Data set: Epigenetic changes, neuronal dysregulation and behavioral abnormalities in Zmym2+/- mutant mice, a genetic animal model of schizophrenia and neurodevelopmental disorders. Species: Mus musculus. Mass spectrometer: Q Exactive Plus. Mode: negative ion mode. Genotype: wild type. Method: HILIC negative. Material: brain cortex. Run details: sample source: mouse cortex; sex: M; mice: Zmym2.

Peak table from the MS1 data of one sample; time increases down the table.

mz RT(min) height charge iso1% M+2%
101.036 0.35 6.8e5 1 3 -
85.041 0.35 4.2e5 - - -
115.921 0.35 3.8e5 - - -
88.040 0.35 2.8e5 - - -
112.016 0.35 2.4e5 - - -
99.020 0.35 1.7e5 - - -
127.026 0.35 1.7e5 - - -
110.000 0.35 1.5e5 - - -
84.020 0.35 1.4e5 - - -
121.030 0.36 1.3e5 - - -
77.970 0.36 3.2e5 - - -
112.052 0.37 7.0e5 1 5 4
162.983 0.37 3.3e5 - - -
136.937 0.37 1.5e5 - - -
100.934 0.37 3.6e5 - - -
123.056 0.37 2.8e5 - - -
73.029 0.37 2.5e5 - - -
116.929 0.38 5.5e5 - - -
155.010 0.38 9.9e5 - - -
97.988 0.38 9.0e5 - - -
182.979 0.38 4.8e5 - - -
123.012 0.38 1.1e6 - - -
119.017 0.38 6.3e5 - - -
78.967 0.38 2.2e5 - - -
109.996 0.38 2.1e5 - - -
202.986 0.38 1.4e5 - - -
110.993 0.38 1.2e5 - - -
130.087 0.39 1.2e5 - - -
100.934 0.40 4.3e5 - - -
95.997 0.40 3.7e5 - - -
136.937 0.40 2.1e5 - - -
91.985 0.40 1.5e5 - - -
73.029 0.40 2.5e5 - - -
176.984 0.41 1.7e5 - - -
160.912 0.41 6.1e5 - - -
78.967 0.41 1.7e5 - - -
99.006 0.42 1.8e5 - - -
97.988 0.44 8.8e5 - - -
169.963 0.44 4.3e5 - - -
123.056 0.44 2.9e5 - - -
215.005 0.45 1.4e5 - - -
130.087 0.46 1.5e5 - - -
299.063 0.47 2.0e5 1 15 -
100.934 0.49 3.4e5 - - -
123.056 0.49 2.9e5 - - -
95.997 0.50 3.0e5 - - -
97.988 0.50 8.3e5 - - -
98.025 0.50 1.3e5 - - -
194.940 0.51 1.3e5 - - -
95.997 0.51 2.7e5 - - -
97.988 0.52 8.1e5 - - -
158.912 0.53 6.7e5 - - -
160.912 0.53 6.4e5 - - -
105.046 0.54 1.5e5 - - -
73.029 0.55 2.9e5 - - -
123.056 0.55 3.0e5 - - -
97.988 0.56 8.8e5 - - -
95.997 0.56 3.4e5 - - -
136.937 0.56 1.8e5 - - -
119.947 0.58 2.8e5 - - -
90.986 0.59 1.3e6 - - -
73.029 0.59 2.5e5 - - -
89.024 0.60 3.8e5 - - -
174.059 0.61 1.2e5 - - -
95.997 0.62 2.7e5 - - -
90.986 0.62 1.3e6 - - -
97.988 0.62 8.7e5 - - -
123.012 0.62 6.8e5 - - -
253.021 0.64 3.4e5 - - -
136.937 0.64 1.5e5 - - -
90.986 0.65 1.3e6 - - -
123.056 0.65 2.8e5 - - -
95.997 0.65 2.6e5 - - -
73.029 0.65 2.5e5 - - -
158.912 0.65 6.4e5 - - -
113.022 0.66 1.7e5 - - -
169.963 0.67 4.8e5 - - -
134.000 0.67 2.4e5 - - -
77.970 0.67 1.8e5 - - -
276.943 0.67 1.7e5 - - -
95.997 0.68 3.0e5 1 4 -
73.029 0.68 2.4e5 - - -
143.992 0.68 1.5e5 - - -
136.937 0.68 1.5e5 - - -
123.012 0.69 6.5e5 - - -
89.024 0.70 3.9e5 - - -
100.934 0.71 2.8e5 - - -
246.941 0.71 3.0e5 - - -
123.056 0.72 2.7e5 - - -
73.029 0.72 2.6e5 - - -
90.986 0.73 1.3e6 - - -
97.988 0.73 8.4e5 - - -
292.892 0.73 2.5e5 - - -
233.924 0.73 1.4e5 - - -
156.952 0.73 1.2e5 - - -
95.997 0.73 2.9e5 - - -
123.056 0.75 2.5e5 - - -
123.012 0.75 6.2e5 - - -
254.961 0.75 1.9e5 - - -
136.937 0.76 1.4e5 - - -
97.988 0.77 8.1e5 - - -
119.017 0.77 6.1e5 - - -
123.056 0.78 2.7e5 - - -
73.029 0.79 2.5e5 - - -
136.937 0.79 1.5e5 - - -
90.986 0.80 1.4e6 - - -
97.988 0.80 8.5e5 - - -
95.997 0.80 2.9e5 - - -
116.973 0.80 2.1e5 - - -
141.017 0.80 1.2e6 - - -
285.047 0.80 6.3e5 - - -
267.036 0.80 2.2e5 1 12 -
156.944 0.81 5.6e5 - - -
188.971 0.81 4.2e5 - - -
123.056 0.81 3.0e5 - - -
119.947 0.81 2.6e5 - - -
123.012 0.81 5.7e5 - - -
177.040 0.82 5.1e5 - - -
173.958 0.83 6.3e5 - - -
155.947 0.83 8.4e5 - - -
95.997 0.83 2.9e5 - - -
99.006 0.83 2.1e5 - - -
136.937 0.86 1.6e5 - - -
232.925 0.86 8.3e5 - - -
174.955 0.86 4.4e5 - - -
90.986 0.87 1.1e6 - - -
160.912 0.87 6.4e5 - - -
95.997 0.87 2.8e5 - - -
73.029 0.88 2.7e5 - - -
130.087 0.88 1.5e5 - - -
90.986 0.90 1.1e6 - - -
123.012 0.90 4.6e5 - - -
155.947 0.90 8.4e5 - - -
155.010 0.90 1.0e6 - - -
123.056 0.90 2.9e5 - - -
95.997 0.91 3.2e5 - - -
170.960 0.91 2.9e5 - - -
201.989 0.92 1.8e5 - - -
94.981 0.93 9.4e5 - - -
73.029 0.93 2.6e5 - - -
95.997 0.93 2.8e5 - - -
90.986 0.94 1.3e6 1 2 -
187.973 0.95 5.9e5 - - -
134.000 0.95 2.4e5 - - -
123.056 0.96 2.9e5 - - -
123.012 0.97 5.5e5 - - -
99.006 0.97 1.9e5 - - -
97.988 0.97 9.2e5 - - -
136.937 0.97 1.7e5 - - -
100.934 0.97 2.9e5 - - -
73.029 0.99 2.6e5 - - -
136.937 0.99 1.2e5 - - -
136.937 1.00 1.5e5 - - -
703.555 1.00 3.7e5 1 43 12
123.056 1.01 2.8e5 - - -
257.047 1.01 1.3e5 - - -
95.997 1.02 2.9e5 - - -
204.971 1.02 1.4e5 - - -
90.986 1.02 1.1e6 - - -
94.981 1.02 1.1e6 - - -
155.010 1.02 9.8e5 - - -
165.041 1.02 1.6e5 - - -
73.029 1.03 2.7e5 - - -
77.970 1.03 1.7e5 - - -
564.538 1.04 4.3e5 1 41 -
625.519 1.04 4.1e5 1 43 -
622.544 1.05 7.9e5 1 45 -
624.560 1.05 7.6e5 - - -
562.522 1.05 5.0e5 1 42 -
627.534 1.05 3.9e5 1 43 -
281.108 1.05 5.9e5 1 17 7
233.087 1.05 2.3e5 1 13 -
251.097 1.06 4.5e5 1 13 -
263.097 1.06 3.2e5 1 11 -
223.029 1.06 2.3e5 - - -
543.296 1.06 2.2e5 1 39 -
437.292 1.06 9.1e5 1 31 5
384.313 1.06 2.4e5 - - -
285.223 1.07 1.1e6 1 22 2
97.988 1.07 8.9e5 - - -
303.233 1.07 7.4e5 1 23 -
324.291 1.07 5.7e5 1 23 -
298.276 1.07 3.6e5 1 19 -
73.029 1.07 2.4e5 - - -
461.291 1.07 2.2e5 1 36 -
563.354 1.07 2.2e5 1 32 -
309.223 1.07 2.1e5 - - -
322.276 1.07 1.4e5 - - -
296.260 1.07 1.4e5 - - -
370.276 1.07 1.3e5 - - -
277.123 1.07 3.1e5 1 11 -
123.012 1.07 3.4e5 - - -
95.997 1.07 3.2e5 - - -
235.122 1.08 1.5e5 1 22 -
208.073 1.08 4.3e5 - - -
175.035 1.08 1.3e5 - - -
123.056 1.09 2.9e5 - - -
208.069 1.09 2.6e5 - - -
174.059 1.10 1.7e5 1 21 -
108.996 1.10 1.2e6 - - -
119.017 1.10 8.0e5 1 4 -
177.040 1.10 6.7e5 - - -
193.054 1.10 5.1e5 - - -
221.155 1.10 4.5e5 1 18 -
625.563 1.10 3.3e5 - - -
236.106 1.10 3.0e5 - - -
209.067 1.11 2.1e5 - - -
176.043 1.11 9.5e5 - - -
293.176 1.11 7.0e5 1 21 -
242.177 1.11 3.8e5 1 15 -
202.054 1.11 1.4e5 - - -
98.025 1.11 1.3e5 - - -
405.229 1.12 4.4e5 - - -
95.997 1.12 3.1e5 - - -
217.003 1.12 2.7e5 - - -
433.297 1.12 1.9e5 - - -
94.981 1.12 6.1e5 - - -
89.024 1.12 4.7e5 - - -
73.030 1.12 2.7e5 - - -
97.988 1.14 8.9e5 - - -
267.114 1.14 1.6e5 1 18 -
123.056 1.14 2.7e5 - - -
223.134 1.14 1.3e5 - - -
95.997 1.15 3.0e5 - - -
129.061 1.15 1.3e6 - - -
119.017 1.15 6.3e5 - - -
129.019 1.16 1.8e5 - - -
108.996 1.16 9.1e5 - - -
97.988 1.16 8.5e5 - - -
94.981 1.16 6.1e5 - - -
73.030 1.16 2.5e5 - - -
177.047 1.16 1.7e5 - - -
281.249 1.17 2.6e5 1 25 -
127.004 1.17 1.7e5 - - -
130.064 1.17 3.9e5 - - -
128.055 1.17 2.3e5 - - -
95.997 1.18 3.2e5 - - -
75.009 1.18 1.3e5 - - -
129.019 1.19 6.0e5 - - -
130.087 1.19 1.8e5 - - -
90.986 1.19 6.0e5 - - -
144.046 1.19 3.4e5 - - -
345.208 1.19 1.5e5 - - -
191.108 1.19 1.2e5 - - -
125.036 1.20 3.0e5 - - -
127.004 1.20 2.6e5 - - -
227.202 1.20 1.3e5 - - -
130.064 1.20 7.2e5 - - -
129.020 1.21 8.6e5 - - -
175.051 1.21 1.2e5 - - -
128.055 1.21 5.7e5 1 17 -
125.036 1.23 2.9e5 - - -
89.024 1.23 6.3e5 - - -
100.934 1.23 3.3e5 - - -
129.020 1.24 1.0e6 - - -
97.988 1.25 9.0e5 - - -
125.036 1.25 3.3e5 - - -
75.009 1.25 2.1e5 - - -
121.041 1.25 1.7e5 - - -
115.004 1.26 9.2e5 - - -
128.055 1.26 6.4e5 - - -
73.029 1.26 3.2e5 - - -
130.064 1.26 9.2e5 - - -
128.055 1.28 7.5e5 - - -
85.030 1.28 3.4e5 - - -
129.020 1.28 1.4e6 - - -
95.997 1.28 3.0e5 - - -
89.024 1.29 6.3e5 - - -
87.009 1.29 5.1e5 - - -
130.064 1.29 1.2e6 - - -
94.981 1.29 5.3e5 - - -
125.036 1.29 3.8e5 - - -
133.051 1.30 1.7e5 - - -
72.993 1.30 1.5e5 - - -
75.009 1.30 2.3e5 - - -
123.012 1.30 2.1e5 - - -
85.030 1.31 4.4e5 - - -
125.036 1.31 4.2e5 - - -
73.029 1.31 3.4e5 - - -
100.934 1.31 3.2e5 - - -
112.052 1.32 7.8e5 - - -
90.986 1.32 4.0e5 - - -
76.970 1.32 1.3e6 - - -
115.004 1.32 1.1e6 - - -
111.009 1.32 5.3e5 - - -
101.024 1.33 3.7e5 - - -
95.997 1.33 2.9e5 - - -
246.941 1.33 1.6e5 - - -
71.014 1.34 7.7e5 - - -
125.036 1.34 4.3e5 1 6 -
76.970 1.34 1.4e6 - - -
128.055 1.34 1.0e6 - - -
83.014 1.34 4.6e5 - - -
134.000 1.34 2.4e5 - - -
130.058 1.34 2.0e5 - - -
85.030 1.35 5.4e5 - - -
173.958 1.35 3.9e5 - - -
150.032 1.35 1.3e5 - - -
108.996 1.35 9.5e5 - - -
71.014 1.35 8.8e5 - - -
127.004 1.35 3.6e5 - - -
123.012 1.35 2.4e5 - - -
165.056 1.36 1.9e5 - - -
72.993 1.36 1.8e5 - - -
94.981 1.37 6.7e5 - - -
125.036 1.37 4.4e5 - - -
130.058 1.37 1.8e5 - - -
73.029 1.38 3.6e5 - - -
101.024 1.38 4.8e5 - - -
100.934 1.38 2.8e5 - - -
94.981 1.38 4.8e5 - - -
75.009 1.39 2.8e5 - - -
97.988 1.39 8.6e5 - - -
89.024 1.40 7.7e5 - - -
173.009 1.40 2.2e5 - - -
112.052 1.40 1.3e6 - - -
85.030 1.40 7.1e5 - - -
89.024 1.41 8.6e5 - - -
142.999 1.41 2.7e5 - - -
72.993 1.41 1.9e5 - - -
143.035 1.42 1.5e5 - - -
112.052 1.43 1.3e6 - - -
76.970 1.43 1.2e6 - - -
99.009 1.43 9.6e5 1 5 -
146.966 1.43 7.1e5 - - -
101.024 1.43 6.4e5 - - -
205.036 1.43 4.6e5 1 12 -
83.014 1.43 4.5e5 - - -
75.009 1.43 3.0e5 - - -
184.062 1.43 2.1e5 - - -
71.014 1.43 1.0e6 - - -
95.997 1.43 3.0e5 - - -
626.349 1.43 1.8e5 - - -
133.014 1.43 1.6e5 - - -
135.066 1.44 1.3e5 - - -
76.970 1.44 1.4e6 - - -
292.892 1.44 1.4e5 - - -
97.988 1.45 8.0e5 - - -
112.017 1.45 1.8e5 - - -
112.052 1.45 1.3e6 - - -
101.024 1.45 5.6e5 - - -
94.981 1.45 5.1e5 - - -
89.024 1.45 9.0e5 - - -
208.098 1.46 2.1e5 - - -
97.988 1.46 8.4e5 - - -
101.024 1.46 5.8e5 - - -
94.981 1.47 5.8e5 - - -
193.072 1.47 3.6e5 - - -
296.083 1.47 1.7e5 1 9 -
227.068 1.47 9.8e5 - - -
113.024 1.49 5.9e5 - - -
232.925 1.49 5.0e5 - - -
73.030 1.50 3.6e5 - - -
112.052 1.50 1.5e6 - - -
75.009 1.50 2.0e5 - - -
85.030 1.51 7.8e5 1 7 -
245.078 1.52 5.0e5 - - -
73.029 1.52 3.5e5 - - -
253.093 1.52 1.3e5 - - -
123.056 1.52 2.3e5 - - -
113.024 1.52 6.8e5 - - -
111.016 1.52 2.8e5 - - -
150.002 1.52 1.7e5 - - -
75.009 1.53 2.1e5 - - -
95.997 1.54 3.4e5 - - -
76.970 1.55 1.1e6 - - -
71.014 1.55 1.0e6 - - -
141.017 1.55 9.4e5 - - -
97.988 1.55 8.3e5 - - -
112.017 1.55 3.8e5 - - -
101.024 1.56 6.2e5 - - -
105.046 1.58 1.2e5 - - -
110.025 1.59 1.3e6 - - -
113.025 1.59 7.5e5 - - -
111.009 1.59 2.6e5 - - -
89.024 1.60 1.4e6 - - -
71.014 1.60 9.6e5 - - -
94.981 1.60 4.8e5 - - -
97.988 1.61 8.4e5 - - -
113.024 1.61 8.1e5 - - -
76.970 1.62 1.3e6 - - -
90.986 1.62 4.5e5 - - -
257.078 1.62 1.3e5 - - -
71.014 1.62 1.3e6 - - -
149.046 1.62 3.5e5 1 7 -
131.035 1.62 2.5e5 - - -
129.019 1.63 6.0e5 - - -
73.029 1.63 3.5e5 - - -
147.030 1.63 6.7e5 1 8 -
101.024 1.64 8.9e5 - - -
97.988 1.64 8.2e5 - - -
255.089 1.64 1.8e5 - - -
111.009 1.65 1.8e5 - - -
95.997 1.66 2.6e5 - - -
283.079 1.66 1.5e5 - - -
163.061 1.66 1.2e6 1 7 -
165.077 1.66 1.3e6 1 8 -
108.996 1.66 1.0e6 - - -
101.024 1.66 9.2e5 - - -
97.988 1.66 8.2e5 - - -
